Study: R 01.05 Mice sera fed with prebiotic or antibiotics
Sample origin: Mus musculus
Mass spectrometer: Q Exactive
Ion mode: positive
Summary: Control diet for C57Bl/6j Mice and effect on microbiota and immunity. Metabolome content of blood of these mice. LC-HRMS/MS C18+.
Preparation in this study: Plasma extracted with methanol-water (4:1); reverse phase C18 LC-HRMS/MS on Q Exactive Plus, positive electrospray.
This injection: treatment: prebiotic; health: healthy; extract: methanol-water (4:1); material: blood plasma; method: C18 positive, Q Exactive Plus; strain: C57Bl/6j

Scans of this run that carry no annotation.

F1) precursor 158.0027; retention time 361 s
55.935:4 68.993:3 78.998:15 95.086:2 97.008:76 99.012:3 106.992:51 117.959:2 120.024:7 125.003:100 130.008:10 130.065:2 141.018:4 148.018:14 158.003:4

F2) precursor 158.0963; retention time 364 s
55.935:4 58.066:2 60.987:2 78.998:20 95.086:2 97.008:65 106.992:43 112.076:3 112.113:2 117.960:2 120.024:8 125.003:100 130.008:12 141.018:5 148.019:13 158.096:89

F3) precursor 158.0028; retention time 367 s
55.935:3 78.998:14 84.081:3 93.861:2 97.008:63 106.992:46 112.076:3 112.113:3 117.960:3 120.023:5 125.003:100 130.008:9 130.065:4 141.018:5 148.019:15 158.003:5

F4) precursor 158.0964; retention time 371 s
55.935:5 58.066:3 78.998:17 84.081:2 97.008:67 106.992:48 112.076:3 112.113:3 113.024:2 117.960:3 120.024:9 125.003:100 130.008:11 141.018:6 148.018:15 158.096:92

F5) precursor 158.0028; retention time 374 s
56.050:3 76.934:3 78.998:16 97.008:64 106.992:47 112.076:3 112.112:2 117.960:2 120.024:7 125.003:100 130.008:10 141.018:3 148.019:13 158.004:3

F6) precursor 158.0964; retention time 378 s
55.935:5 60.987:2 69.045:2 72.045:2 78.998:13 95.086:2 97.008:72 106.992:48 112.076:2 112.113:3 117.960:2 120.024:8 125.003:100 130.008:11 130.065:2 141.018:7 148.018:11 158.096:97

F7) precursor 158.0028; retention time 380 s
55.935:4 60.987:2 68.993:2 78.998:13 97.008:61 106.992:39 112.076:4 112.113:2 120.024:7 125.003:100 130.008:10 141.018:4 148.018:13

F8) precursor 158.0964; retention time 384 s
55.935:5 58.066:2 78.998:16 97.008:63 106.992:50 120.024:7 125.003:100 130.008:11 141.019:5 148.018:13 158.096:85

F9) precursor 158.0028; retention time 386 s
55.935:3 58.066:3 78.998:13 95.086:2 97.008:64 106.992:40 112.076:3 120.024:6 125.003:100 130.008:9 141.018:2 148.018:15 158.002:2

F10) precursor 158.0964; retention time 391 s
55.935:4 76.933:2 78.998:16 97.008:71 106.992:45 112.076:3 112.113:2 120.024:9 125.003:100 130.008:9 130.065:2 141.018:8 148.019:15 158.096:85

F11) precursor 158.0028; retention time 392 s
53.039:2 55.935:2 78.997:14 97.008:62 106.992:40 117.959:3 120.024:8 125.003:100 130.008:11 141.018:4 148.018:12 158.003:4

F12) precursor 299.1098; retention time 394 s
57.071:12 67.055:6 71.970:6 185.829:5 268.921:5 289.855:6 299.110:100

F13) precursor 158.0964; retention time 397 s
55.935:5 56.050:2 69.045:2 78.998:16 97.008:68 106.992:43 120.024:8 125.003:100 130.008:12 141.018:5 148.018:16 158.096:91

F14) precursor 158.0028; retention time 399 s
55.935:3 58.066:3 78.998:16 97.008:69 106.992:48 112.076:3 112.113:2 120.024:7 125.003:100 130.008:14 141.018:4 148.018:14

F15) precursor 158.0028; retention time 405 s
55.935:3 74.938:2 78.998:16 97.008:55 106.992:43 112.076:2 117.960:3 120.024:7 125.003:100 130.008:9 130.065:2 141.018:3 148.018:12 158.003:4

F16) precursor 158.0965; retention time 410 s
55.935:5 56.050:3 78.998:17 97.008:70 106.992:47 112.076:3 120.024:7 125.003:100 130.008:12 141.018:5 148.018:15 158.096:88

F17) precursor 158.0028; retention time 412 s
55.935:3 76.934:2 78.998:12 97.008:60 106.992:41 112.076:2 120.024:6 125.003:100 130.008:10 141.018:2 148.018:13 158.003:3

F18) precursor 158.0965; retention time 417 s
53.039:3 55.935:5 56.050:2 58.066:3 60.987:2 78.998:17 97.008:71 106.992:46 120.024:7 125.003:100 130.008:14 141.018:6 148.018:17 158.096:93

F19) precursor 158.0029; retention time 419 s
55.935:2 68.015:3 78.998:11 84.081:2 97.008:63 106.992:43 112.076:4 120.024:8 125.003:100 130.008:12 141.018:3 148.018:16 158.003:5

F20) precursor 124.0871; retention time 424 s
76.983:8 82.034:9 96.045:35 112.039:47 124.087:100

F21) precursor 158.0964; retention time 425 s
55.935:5 58.066:3 76.934:2 78.998:12 97.008:61 106.992:47 112.076:3 112.112:2 117.960:2 120.024:8 125.003:97 130.008:10 141.018:7 146.961:2 148.018:17 158.096:100

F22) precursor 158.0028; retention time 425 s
55.935:4 58.066:2 78.998:14 97.008:68 106.992:46 112.076:3 117.960:2 120.024:7 125.003:100 130.008:11 141.018:3 148.018:14

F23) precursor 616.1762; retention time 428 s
306.092:3 468.106:2 483.127:4 497.144:15 498.150:46 500.958:3 557.163:50 616.177:100

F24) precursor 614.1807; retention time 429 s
120.106:4 136.842:5 154.045:5 240.221:6 253.158:4 391.891:5 481.128:6 495.143:15 496.154:41 555.168:43 614.180:100

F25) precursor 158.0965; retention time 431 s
55.935:4 58.066:3 76.933:2 78.998:17 97.008:66 106.992:48 112.075:3 120.024:8 125.003:94 130.008:9 141.018:7 148.018:15 151.026:2 158.096:100

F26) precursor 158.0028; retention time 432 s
55.935:3 56.050:2 58.066:3 78.998:15 97.008:60 98.985:2 106.992:45 112.112:3 117.959:2 120.024:9 125.003:100 130.008:11 130.066:3 141.018:3 148.018:16 158.004:2

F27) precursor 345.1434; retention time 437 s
69.081:11 90.955:6 112.100:9 120.966:100 196.852:7 240.232:10 241.235:20 242.239:9 247.166:52 302.021:8

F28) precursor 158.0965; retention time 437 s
55.935:6 58.066:3 70.066:2 76.934:2 78.998:19 97.008:73 102.013:2 102.092:2 106.992:51 117.960:3 120.024:9 125.003:100 130.008:11 141.018:7 148.019:16 158.097:95

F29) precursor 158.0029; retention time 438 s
55.935:3 60.045:3 78.998:12 88.076:3 97.008:67 102.092:3 106.992:46 112.076:3 112.112:3 120.024:8 125.003:100 130.008:11 141.018:2 148.018:13 158.004:3

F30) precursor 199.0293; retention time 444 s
55.055:3 55.935:8 69.070:2 71.050:2 74.097:33 78.998:15 83.086:3 97.008:35 100.076:5 106.992:62 120.024:3 125.003:100 128.951:9 130.008:10 135.945:4 146.961:5 148.018:12 158.003:58 158.961:4 176.013:29

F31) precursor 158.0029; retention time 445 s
55.935:4 58.066:3 78.998:13 97.008:61 106.992:50 112.076:2 120.024:8 125.003:100 130.008:11 141.018:3 148.018:15 158.004:4

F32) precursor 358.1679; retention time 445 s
56.050:30 84.045:52 130.050:100

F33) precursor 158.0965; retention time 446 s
55.935:5 58.066:3 60.987:2 72.081:2 76.934:2 78.998:14 97.008:69 106.992:41 112.076:2 112.112:2 117.960:3 120.024:8 125.003:100 130.008:11 141.018:5 148.018:14 158.096:95

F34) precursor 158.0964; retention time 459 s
55.935:4 57.071:4 78.998:15 97.008:65 102.092:4 106.992:49 112.076:4 120.024:7 125.003:96 130.008:13 141.018:8 148.019:14 158.096:100

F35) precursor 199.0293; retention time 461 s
55.935:10 72.045:3 74.097:29 78.998:14 83.086:3 88.969:2 97.008:30 100.076:5 106.992:56 120.024:3 125.003:100 128.951:8 130.008:7 135.945:2 146.962:4 148.018:11 158.003:51 158.962:3 176.013:22

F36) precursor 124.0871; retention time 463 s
68.050:14 72.964:8 96.045:30 112.040:45 124.087:100

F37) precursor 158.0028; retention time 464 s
55.935:3 60.987:3 78.998:19 86.097:2 97.008:69 106.992:49 112.076:2 120.023:9 125.003:100 130.008:13 141.018:3 148.018:16 158.003:5

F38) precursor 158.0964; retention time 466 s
55.935:4 56.050:3 57.071:3 58.066:3 78.998:13 97.008:64 102.013:2 106.004:2 106.992:42 112.076:3 120.024:6 125.003:93 130.008:12 131.081:3 141.018:7 148.018:17 158.096:100

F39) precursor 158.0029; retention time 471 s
55.935:3 78.998:14 84.081:2 86.097:2 97.008:65 102.092:2 106.992:43 112.076:2 112.112:2 117.960:2 120.024:8 125.003:100 130.008:12 141.018:4 148.018:15

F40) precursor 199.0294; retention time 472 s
55.055:2 55.935:11 69.071:2 72.045:2 74.097:33 78.998:15 83.086:3 97.008:34 100.076:4 106.992:59 120.024:3 125.003:100 128.951:6 130.008:9 135.946:2 146.962:4 148.018:10 158.003:58 158.961:4 169.978:2 176.013:27

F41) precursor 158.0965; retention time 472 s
55.924:2 55.935:4 56.050:3 57.071:2 58.066:3 60.987:2 78.998:13 97.008:64 102.092:3 106.992:39 112.112:3 113.023:2 117.960:3 120.024:8 125.003:92 130.008:13 130.065:3 131.082:2 141.019:8 148.018:14 158.096:100

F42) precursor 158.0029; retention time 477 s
55.935:2 58.066:3 60.987:2 78.998:15 97.008:66 106.992:43 112.076:3 117.959:2 120.024:8 125.003:100 130.008:12 141.018:6 148.018:16 158.002:4

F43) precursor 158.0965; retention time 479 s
55.935:3 58.066:3 76.933:3 78.998:17 97.008:71 106.992:50 112.075:3 112.113:2 113.023:2 117.960:3 120.024:8 125.003:98 130.008:11 130.065:2 131.082:2 141.018:7 148.018:17 158.096:100

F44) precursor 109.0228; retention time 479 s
50.963:34 67.055:100 68.050:73 72.938:67 75.954:37 99.984:34

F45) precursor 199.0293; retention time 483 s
55.055:3 55.935:11 57.071:3 72.045:2 74.097:28 78.998:15 83.086:3 97.008:38 100.076:4 106.992:59 120.024:3 125.003:100 128.951:7 130.008:10 135.945:3 146.961:3 148.019:9 158.003:54 158.961:5 176.013:26

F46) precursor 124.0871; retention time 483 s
96.044:14 112.039:41 124.087:100

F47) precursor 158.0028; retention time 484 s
55.935:3 58.066:4 78.998:16 97.008:64 102.091:2 106.992:49 108.095:2 117.960:3 120.024:8 125.003:100 130.008:11 140.071:3 141.019:5 148.018:14 158.003:4

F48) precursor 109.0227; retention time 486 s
67.055:100 68.050:55 87.005:46

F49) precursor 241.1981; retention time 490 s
57.071:7 75.027:39 81.070:4 91.052:4 93.037:100 116.053:24 200.200:9 238.933:4 241.198:21

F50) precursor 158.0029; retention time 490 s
55.935:4 58.066:2 78.998:16 97.008:62 106.992:42 112.076:3 112.112:3 120.024:8 125.003:100 130.008:11 141.018:5 148.019:16

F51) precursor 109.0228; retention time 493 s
67.055:100 68.050:41 72.938:52 90.948:24

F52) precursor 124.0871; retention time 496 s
51.031:8 96.045:21 112.040:42 115.131:8 124.087:100

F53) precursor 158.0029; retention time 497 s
55.935:3 67.910:2 68.024:4 68.027:5 78.058:2 78.998:20 84.081:2 97.008:79 102.092:3 106.992:49 112.076:4 112.112:3 115.964:3 120.024:11 125.003:100 130.008:13 130.066:2 141.018:5 148.019:17 158.003:4

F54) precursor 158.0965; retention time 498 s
53.039:2 55.935:5 56.050:2 72.045:2 72.081:2 78.998:15 97.008:62 106.992:43 112.076:3 112.113:2 120.024:7 125.003:96 130.008:15 141.018:4 148.019:11 158.096:100

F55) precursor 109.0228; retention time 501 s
60.916:42 67.055:100 67.067:40 68.050:61 82.066:47

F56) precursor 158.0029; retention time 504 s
55.935:4 56.050:2 58.066:3 72.938:2 78.998:17 97.008:66 102.013:2 102.092:4 106.992:49 112.076:3 112.112:2 120.024:9 125.003:100 130.008:14 141.018:5 148.018:17

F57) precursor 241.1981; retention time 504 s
57.071:7 75.027:42 93.037:100 115.057:5 116.053:20 147.046:3 199.794:3 200.200:7 241.199:24

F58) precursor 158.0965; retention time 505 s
55.935:6 57.071:2 58.066:3 72.081:2 72.938:2 78.998:16 97.008:61 102.014:2 106.992:46 112.112:3 120.024:9 125.003:96 128.951:2 130.008:12 141.018:8 148.018:15 158.096:100

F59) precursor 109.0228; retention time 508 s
67.055:100 68.050:97 72.938:43 79.055:44 85.968:46

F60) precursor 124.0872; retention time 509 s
96.045:12 96.080:8 112.039:37 124.087:100
